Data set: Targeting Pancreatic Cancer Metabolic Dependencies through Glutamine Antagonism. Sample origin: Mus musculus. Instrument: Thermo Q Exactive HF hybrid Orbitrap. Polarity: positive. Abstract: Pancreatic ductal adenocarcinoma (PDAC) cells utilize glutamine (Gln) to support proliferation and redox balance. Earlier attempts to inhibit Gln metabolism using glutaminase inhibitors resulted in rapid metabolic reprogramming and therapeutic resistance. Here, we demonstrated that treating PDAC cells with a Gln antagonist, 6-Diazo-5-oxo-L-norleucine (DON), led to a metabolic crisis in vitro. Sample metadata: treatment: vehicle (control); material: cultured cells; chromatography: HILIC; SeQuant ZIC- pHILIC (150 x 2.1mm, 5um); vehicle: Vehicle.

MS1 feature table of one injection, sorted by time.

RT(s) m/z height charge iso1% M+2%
560 78.0048 8.2e4 - - -
560 121.9257 8.2e4 - - -
560 116.3676 7.4e4 - - -
560 125.1073 6.7e4 - - -
560 121.7656 6.7e4 - - -
560 122.1338 6.7e4 - - -
560 116.0526 4.7e4 - - -
560 487.4496 4.3e4 - - -
561 78.0311 2.1e5 - - -
561 78.0086 2.1e5 - - -
561 122.0608 1.6e5 - - -
561 103.9557 1.3e5 - - -
561 147.9835 6.9e4 - - -
561 941.1836 6.5e4 - - -
561 941.2821 5.5e4 - - -
561 79.0423 5.3e4 - - -
561 200.1027 4.7e4 - - -
561 174.1599 4.4e4 - - -
561 216.7241 3.6e4 - - -
562 130.1057 2.2e5 - - -
562 78.0303 2.1e5 - - -
562 78.0194 1.8e5 - - -
562 130.5112 1.6e5 - - -
562 78.0075 1.2e5 - - -
562 78.0419 9.6e4 - - -
562 77.9973 8.7e4 - - -
562 121.9031 7.8e4 - - -
562 809.5826 5.0e4 - - -
562 341.1806 4.6e4 - - -
562 212.2074 4.5e4 - - -
562 487.8053 4.0e4 - - -
562 130.1156 3.6e4 - - -
564 129.8081 1.7e5 - - -
564 189.1231 8.8e4 - - -
564 78.0243 6.8e4 - - -
564 121.8776 6.3e4 - - -
564 121.9003 6.1e4 - - -
564 78.0055 5.5e4 - - -
564 941.5845 4.7e4 - - -
565 121.9085 2.4e5 - - -
